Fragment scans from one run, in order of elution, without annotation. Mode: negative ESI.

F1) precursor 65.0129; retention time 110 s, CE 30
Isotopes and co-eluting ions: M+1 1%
65.013	100
53.936	1

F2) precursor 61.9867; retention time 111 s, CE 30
61.987	100

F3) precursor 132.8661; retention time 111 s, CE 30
132.866	100
108.665	1
72.612	1
93.288	1
74.248	1
53.059	1
52.425	1

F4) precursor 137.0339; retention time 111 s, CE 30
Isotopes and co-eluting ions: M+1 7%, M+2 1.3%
93.044	100
137.034	14
123.918	5

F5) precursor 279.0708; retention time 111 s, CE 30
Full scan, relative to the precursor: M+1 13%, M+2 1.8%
246.153	100
247.935	93
125.979	89
204.050	85
69.994	84
156.891	84

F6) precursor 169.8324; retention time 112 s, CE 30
134.864	100
132.866	33
169.833	28

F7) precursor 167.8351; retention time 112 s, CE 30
132.866	100
167.835	19

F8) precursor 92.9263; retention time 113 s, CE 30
92.926	100
84.025	16
53.046	15
72.891	15

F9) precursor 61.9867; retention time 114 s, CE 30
61.987	100

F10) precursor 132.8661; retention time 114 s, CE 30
132.866	100
59.049	1
59.948	1
76.070	1

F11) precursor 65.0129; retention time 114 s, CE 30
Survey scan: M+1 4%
65.013	100
62.929	1

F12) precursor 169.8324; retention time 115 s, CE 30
134.864	100
132.866	32
169.832	30

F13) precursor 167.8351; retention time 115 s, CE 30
132.866	100
167.835	21

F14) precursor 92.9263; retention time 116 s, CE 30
92.927	100
50.022	17
80.171	17
59.874	17
90.403	17
56.441	14

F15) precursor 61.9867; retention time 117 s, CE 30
61.987	100

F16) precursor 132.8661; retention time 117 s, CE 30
132.866	100
95.908	1
108.272	1
65.575	1
109.482	1
76.382	1
76.466	1
54.540	1

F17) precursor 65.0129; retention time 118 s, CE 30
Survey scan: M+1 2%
65.013	100
64.005	4
64.944	1

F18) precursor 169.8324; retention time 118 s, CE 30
134.864	100
132.866	33
169.832	29

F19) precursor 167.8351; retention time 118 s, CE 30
132.866	100
167.835	18

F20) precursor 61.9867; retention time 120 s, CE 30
61.987	100

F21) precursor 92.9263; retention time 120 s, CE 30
92.926	100
62.992	17

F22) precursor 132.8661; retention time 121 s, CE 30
132.866	100
55.043	1
50.065	1
128.161	1
50.926	1

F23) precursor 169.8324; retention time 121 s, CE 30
134.864	100
132.866	33
169.832	28

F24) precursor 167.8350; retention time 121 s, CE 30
132.866	100
167.835	20

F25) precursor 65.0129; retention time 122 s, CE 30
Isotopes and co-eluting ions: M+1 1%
65.013	100
61.429	1

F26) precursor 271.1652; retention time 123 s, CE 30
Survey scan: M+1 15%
201.785	100
195.541	99
111.950	95
252.458	94
81.558	94
78.631	93
159.705	91
60.379	84

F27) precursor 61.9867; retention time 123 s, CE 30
61.987	100

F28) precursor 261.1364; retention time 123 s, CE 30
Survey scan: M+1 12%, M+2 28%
55.951	100
119.782	95

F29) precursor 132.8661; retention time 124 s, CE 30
132.866	100
92.645	2
111.126	2
65.220	1
73.145	1

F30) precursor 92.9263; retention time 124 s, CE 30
92.927	100
93.033	29
93.008	17

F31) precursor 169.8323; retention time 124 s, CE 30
134.864	100
132.866	33
169.833	27

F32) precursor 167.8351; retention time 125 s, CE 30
132.866	100
167.835	22

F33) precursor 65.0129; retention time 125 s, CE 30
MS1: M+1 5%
65.013	100
64.005	2
64.944	1
64.382	1

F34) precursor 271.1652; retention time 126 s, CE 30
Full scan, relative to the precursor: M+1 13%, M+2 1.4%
62.192	100
233.335	91
152.746	91
225.159	83
105.016	77
52.462	77
65.571	75

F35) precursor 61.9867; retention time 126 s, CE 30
61.987	100

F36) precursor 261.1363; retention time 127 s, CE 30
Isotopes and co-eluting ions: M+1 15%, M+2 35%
200.142	100
154.160	54
117.126	43
120.998	43
86.069	42

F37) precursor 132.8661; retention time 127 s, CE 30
132.866	100
91.977	2
122.078	1
51.927	1

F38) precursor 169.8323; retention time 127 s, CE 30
134.864	100
132.866	32
169.832	26

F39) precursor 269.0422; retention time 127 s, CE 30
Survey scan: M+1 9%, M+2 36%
205.668	100
179.966	98
96.620	91
102.601	85
79.893	84
169.240	82
196.702	80
62.428	79
93.973	76
120.503	74

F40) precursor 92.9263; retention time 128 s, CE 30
92.926	100
58.140	24
59.497	20
55.093	20
54.340	19

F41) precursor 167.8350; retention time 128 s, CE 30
132.866	100
167.835	21

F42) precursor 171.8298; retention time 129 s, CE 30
136.861	100
134.864	97
171.830	45
130.085	3
99.924	2
115.919	2

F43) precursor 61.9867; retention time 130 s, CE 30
61.987	100

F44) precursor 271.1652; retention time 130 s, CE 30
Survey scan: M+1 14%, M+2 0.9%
158.549	100
142.360	96
58.282	95
142.030	91
110.633	91
71.203	85
70.141	85

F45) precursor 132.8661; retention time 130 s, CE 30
132.866	100
57.957	1
81.909	1

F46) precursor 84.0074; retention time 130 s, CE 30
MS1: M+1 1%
53.027	100

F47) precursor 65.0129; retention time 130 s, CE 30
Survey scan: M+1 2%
65.013	100
64.005	1
64.944	1

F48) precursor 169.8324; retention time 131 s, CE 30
134.864	100
132.866	32
169.833	25

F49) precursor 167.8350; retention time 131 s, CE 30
132.866	100
167.835	20

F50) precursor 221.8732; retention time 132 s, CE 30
159.885	100
61.987	63
221.873	6

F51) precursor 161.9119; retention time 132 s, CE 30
115.919	100
61.987	26
161.912	25

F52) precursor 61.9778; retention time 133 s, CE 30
61.987	100

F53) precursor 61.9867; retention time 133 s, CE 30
61.987	100

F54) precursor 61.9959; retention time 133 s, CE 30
61.987	100

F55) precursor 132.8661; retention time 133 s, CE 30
132.866	100
70.079	2
117.155	2

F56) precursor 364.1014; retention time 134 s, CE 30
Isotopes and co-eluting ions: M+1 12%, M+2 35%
61.987	100
97.047	2
73.137	2
84.390	2

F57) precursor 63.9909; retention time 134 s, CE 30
63.991	100

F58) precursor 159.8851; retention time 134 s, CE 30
61.987	100
159.885	47
113.924	32
116.927	4

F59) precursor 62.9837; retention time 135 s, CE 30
62.984	100
62.991	30

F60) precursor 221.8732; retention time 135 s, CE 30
159.885	100
61.987	64
221.873	6
201.174	3

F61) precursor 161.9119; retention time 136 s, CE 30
115.919	100
161.912	26
61.987	13

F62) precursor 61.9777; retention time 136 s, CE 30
61.987	100

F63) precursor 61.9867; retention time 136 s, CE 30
61.987	100

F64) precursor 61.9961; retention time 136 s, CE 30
61.987	100

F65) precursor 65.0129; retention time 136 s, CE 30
65.013	100
64.005	3

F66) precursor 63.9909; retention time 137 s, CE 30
63.991	100

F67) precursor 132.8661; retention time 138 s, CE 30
132.866	100
72.350	3
112.964	3
60.372	3
52.675	2

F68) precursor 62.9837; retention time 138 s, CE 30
62.984	100
62.991	32

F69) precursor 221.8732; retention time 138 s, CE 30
159.885	100
61.987	55
221.873	5

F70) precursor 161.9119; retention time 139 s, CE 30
115.919	100
161.912	26
61.987	15

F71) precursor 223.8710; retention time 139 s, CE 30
161.883	100
61.987	61
223.871	4

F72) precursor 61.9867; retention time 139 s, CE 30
61.987	100

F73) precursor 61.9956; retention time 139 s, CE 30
61.987	100

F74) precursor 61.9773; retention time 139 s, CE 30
61.987	100

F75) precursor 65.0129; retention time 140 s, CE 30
65.013	100
56.526	1
60.168	1

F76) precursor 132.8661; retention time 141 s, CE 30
132.866	100
59.161	2
111.379	1
93.134	1
89.969	1

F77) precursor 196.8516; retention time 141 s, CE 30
134.864	100
61.987	5
196.852	2
161.884	2

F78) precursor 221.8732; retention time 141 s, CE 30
159.885	100
61.987	62
221.874	3
201.174	3

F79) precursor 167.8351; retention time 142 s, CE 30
132.866	100
167.835	19

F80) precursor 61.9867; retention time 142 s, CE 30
61.987	100

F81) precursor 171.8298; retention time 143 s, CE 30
136.861	100
134.864	100
171.830	43
99.924	5
133.147	2

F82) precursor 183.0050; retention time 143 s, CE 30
112.984	100
92.243	50
99.333	49
69.641	44
87.904	35

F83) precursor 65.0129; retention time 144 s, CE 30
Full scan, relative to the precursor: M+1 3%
65.013	100
60.220	1
50.498	1

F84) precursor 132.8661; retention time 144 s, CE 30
132.866	100
68.238	1
78.637	1
58.514	1
97.050	1
53.332	1

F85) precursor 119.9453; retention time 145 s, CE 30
61.987	100
86.591	6
93.175	5
56.372	5
75.363	5
111.787	5

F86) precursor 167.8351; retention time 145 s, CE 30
132.866	100
167.835	18

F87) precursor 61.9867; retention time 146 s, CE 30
61.987	100

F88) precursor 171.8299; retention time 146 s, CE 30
136.861	100
134.864	91
171.830	40
84.013	3
62.056	2

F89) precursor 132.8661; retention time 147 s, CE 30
132.866	100
62.349	1
62.907	1

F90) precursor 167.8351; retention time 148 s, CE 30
132.866	100
167.835	21

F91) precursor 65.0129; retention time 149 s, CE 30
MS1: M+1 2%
65.013	100
64.944	2
64.005	2

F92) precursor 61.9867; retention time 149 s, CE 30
61.987	100

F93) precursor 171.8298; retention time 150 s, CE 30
136.861	100
134.864	99
171.830	37

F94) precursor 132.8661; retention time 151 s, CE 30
132.866	100
115.002	2
94.410	1
105.512	1
111.873	1
55.649	1
66.711	1
94.433	1

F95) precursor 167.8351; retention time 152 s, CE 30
132.866	100
167.835	19

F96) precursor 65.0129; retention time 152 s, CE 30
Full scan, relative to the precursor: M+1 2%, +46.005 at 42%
65.013	100
64.944	1
64.005	1

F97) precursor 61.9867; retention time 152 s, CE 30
61.987	100

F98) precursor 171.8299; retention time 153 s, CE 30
136.861	100
134.864	88
171.830	38
115.919	3

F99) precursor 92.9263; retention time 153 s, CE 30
92.926	100
65.013	26
86.987	22
87.055	21
79.092	21

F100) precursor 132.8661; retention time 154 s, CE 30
132.866	100
57.340	1
54.157	1
87.737	1
53.636	1
72.404	1

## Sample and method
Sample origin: Homo sapiens
Acquired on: Thermo Q Exactive Plus Orbitrap
Preparation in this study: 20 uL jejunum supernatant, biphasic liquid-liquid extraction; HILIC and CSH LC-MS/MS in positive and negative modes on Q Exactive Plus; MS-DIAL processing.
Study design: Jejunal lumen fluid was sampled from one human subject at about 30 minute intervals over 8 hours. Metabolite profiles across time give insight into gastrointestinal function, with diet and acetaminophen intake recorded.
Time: time point 2
Method: HILIC, negative mode
Material: jejunum lumen supernatant
This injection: factor: Time point 2
Study: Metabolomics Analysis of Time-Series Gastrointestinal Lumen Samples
